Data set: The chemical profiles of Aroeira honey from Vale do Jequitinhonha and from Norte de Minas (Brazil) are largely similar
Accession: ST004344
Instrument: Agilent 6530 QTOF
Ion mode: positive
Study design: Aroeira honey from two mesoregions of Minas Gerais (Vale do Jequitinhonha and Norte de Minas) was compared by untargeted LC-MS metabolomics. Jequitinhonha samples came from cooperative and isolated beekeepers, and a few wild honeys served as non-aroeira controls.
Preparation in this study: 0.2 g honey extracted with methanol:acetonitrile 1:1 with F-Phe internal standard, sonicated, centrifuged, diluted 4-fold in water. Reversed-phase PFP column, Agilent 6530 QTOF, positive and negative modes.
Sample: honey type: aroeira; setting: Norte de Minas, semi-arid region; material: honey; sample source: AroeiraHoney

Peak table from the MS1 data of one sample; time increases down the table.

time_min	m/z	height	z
1.17	255.835	1.0e3	-
1.18	149.906	1.6e3	-
1.18	124.039	1.3e3	-
1.18	441.297	1.1e3	-
1.18	184.883	9.8e2	-
1.18	353.303	9.8e2	-
1.20	161.060	3.0e3	-
1.20	273.183	1.5e3	-
1.21	250.087	2.0e3	-
1.21	371.317	1.5e3	-
1.22	419.316	2.6e3	1
1.22	447.348	1.1e3	-
1.22	271.204	9.9e2	-
1.22	106.972	9.9e2	-
1.23	122.097	2.5e3	-
1.24	105.034	1.5e3	-
1.24	113.060	1.4e3	-
1.24	114.067	1.0e3	-
1.25	235.169	1.0e3	-
1.27	167.034	2.4e3	-
1.29	111.044	1.5e3	-
1.29	129.054	1.4e3	-
1.29	122.947	1.2e3	-
1.31	381.145	3.3e3	-
1.31	392.288	1.8e3	-
1.32	193.931	9.9e2	-
1.33	101.060	1.4e3	-
1.33	297.242	1.1e3	-
1.33	126.964	1.1e3	-
1.33	122.056	1.5e3	-
1.33	331.319	1.3e3	-
1.35	115.039	1.2e3	-
1.39	127.039	2.7e3	-
1.39	441.801	1.4e3	-
1.39	152.057	1.2e3	-
1.40	216.123	1.1e3	-
1.41	232.134	2.1e3	-
1.44	242.944	4.4e3	-
1.44	393.296	1.3e3	-
1.44	449.786	1.1e3	-
1.47	122.055	1.3e3	-
1.49	124.965	1.1e3	-
1.50	104.009	1.7e3	-
1.51	109.944	2.1e3	-
1.51	122.967	2.0e3	-
1.51	125.927	1.7e3	-
1.51	152.980	1.2e3	-
1.51	113.059	1.2e3	-
1.52	122.097	3.7e3	-
1.52	279.160	2.8e3	-
1.52	315.156	1.4e3	-
1.53	241.944	2.1e3	-
1.53	273.186	1.4e3	-
1.55	255.268	1.4e3	-
1.55	133.065	1.0e3	-
1.55	109.101	1.3e3	-
1.55	124.896	9.9e2	-
1.56	166.959	1.7e3	-
1.57	110.009	1.7e3	-
1.58	371.312	1.1e3	-
1.58	105.034	1.1e3	-
1.59	441.302	1.0e3	-
1.60	102.943	1.3e3	-
1.62	329.173	1.2e3	-
1.63	123.119	1.4e3	-
1.64	263.236	1.2e3	-
1.66	203.053	3.7e3	-
1.66	138.964	3.4e3	-
1.67	141.958	1.4e3	-
1.68	151.028	1.1e3	-
1.71	250.089	1.2e3	-
1.72	132.003	1.1e3	-
1.73	110.071	2.0e3	-
1.74	193.929	1.3e3	-
1.75	250.086	1.5e3	-
1.77	149.060	1.7e3	-
1.77	122.969	1.5e3	-
1.79	273.183	1.5e3	-
1.80	109.944	1.7e3	-
1.80	124.039	1.1e3	-
1.80	125.929	1.1e3	-
1.81	122.096	2.4e3	-
1.81	152.980	1.5e3	-
1.81	113.060	1.3e3	-
1.81	234.150	1.1e3	-
1.81	132.002	9.8e2	-
1.82	106.972	1.1e3	-
1.83	244.941	1.8e3	-
1.83	329.172	1.1e3	-
1.84	134.942	1.0e3	-
1.85	179.072	1.2e3	-
1.86	109.029	3.5e3	-
1.87	118.086	2.5e3	-
1.87	382.146	1.1e3	-
1.88	315.156	1.0e3	-
1.89	422.326	1.1e3	-
1.89	165.902	1.0e3	-
1.90	140.957	2.2e3	-
1.91	174.990	9.9e2	-
1.93	116.932	1.3e3	-
1.94	167.034	1.8e3	-
1.94	122.053	1.3e3	-
1.95	241.944	2.1e3	-
1.96	152.903	2.4e3	-
1.97	144.103	1.2e3	-
1.98	109.946	1.0e3	-
1.98	331.320	9.9e2	-
2.01	240.943	2.6e3	-
2.01	198.931	1.1e3	-
2.03	109.944	2.5e3	-
2.03	124.038	1.4e3	-
2.03	213.185	1.2e3	-
2.03	127.073	1.2e3	-
2.03	579.294	1.1e3	-
2.04	271.263	1.4e3	-
2.04	105.035	1.3e3	-
2.04	363.112	1.2e3	-
2.04	142.905	1.2e3	-
2.04	133.065	1.1e3	-
2.04	255.270	1.1e3	-
2.04	297.240	1.8e3	1
2.04	175.920	1.0e3	-
2.05	371.317	1.3e3	-
2.06	329.173	1.8e3	-
2.06	129.056	1.1e3	-
2.07	110.976	1.6e3	-
2.07	303.149	1.3e3	-
2.07	135.080	1.2e3	-
2.07	273.222	1.2e3	-
2.07	261.045	1.1e3	-
2.07	239.017	1.1e3	-
2.08	393.298	2.8e3	-
2.08	161.980	2.7e3	-
2.08	100.955	2.5e3	-
2.08	116.995	1.7e3	-
2.08	213.962	1.7e3	-
2.08	145.012	1.4e3	-
2.08	204.904	1.3e3	-
2.08	148.955	1.0e3	-
2.09	143.056	3.9e3	-
2.09	166.959	3.7e3	1
2.09	173.935	3.4e3	-
2.09	234.935	2.8e3	-
2.09	129.004	2.3e3	-
2.09	347.134	1.9e3	-
2.09	174.968	1.8e3	-
2.09	128.023	1.8e3	-
2.09	156.962	1.7e3	-
2.09	103.974	1.3e3	-
2.09	231.036	1.2e3	-
2.09	353.303	1.2e3	-
2.09	143.018	1.0e3	-
2.09	214.916	4.3e3	-
2.09	112.972	4.2e3	-
2.09	181.903	3.8e3	-
2.09	146.960	3.5e3	-
2.09	180.901	2.6e3	-
2.09	249.047	2.0e3	-
2.09	104.941	1.6e3	-
2.09	113.967	1.5e3	-
2.09	215.956	1.5e3	-
2.09	155.017	1.4e3	-
2.09	265.029	1.2e3	-
2.09	102.973	1.1e3	-
2.09	137.904	1.1e3	-
2.09	178.883	1.1e3	-
2.09	114.968	9.9e2	-
2.10	101.977	4.4e3	-
2.10	172.874	2.7e3	-
2.10	179.903	2.4e3	-
2.10	204.888	1.8e3	-
2.10	166.896	1.7e3	-
2.10	129.020	1.6e3	-
2.10	192.935	1.5e3	-
2.10	441.296	1.3e3	-
2.10	194.929	1.2e3	-
2.10	176.963	1.2e3	-
2.10	178.901	1.1e3	-
2.10	130.943	1.0e3	-
2.10	121.953	1.0e3	-
2.10	317.021	1.0e3	-
2.11	143.970	1.9e3	-
2.11	122.951	1.6e3	-
2.11	244.943	1.4e3	-
2.11	162.905	1.2e3	-
2.11	141.958	1.1e3	-
2.11	168.955	9.8e2	-
2.12	109.028	4.0e3	-
2.12	174.871	1.2e3	-
2.14	154.906	1.2e3	-
2.14	118.919	4.2e3	-
2.14	127.039	1.9e3	-
2.14	110.071	1.1e3	-
2.14	297.238	1.0e3	-
2.15	152.980	1.5e3	-
2.16	138.964	2.7e3	-
2.16	203.052	2.1e3	-
2.16	140.957	2.0e3	-
2.17	118.087	2.1e3	-
2.17	331.321	9.9e2	-
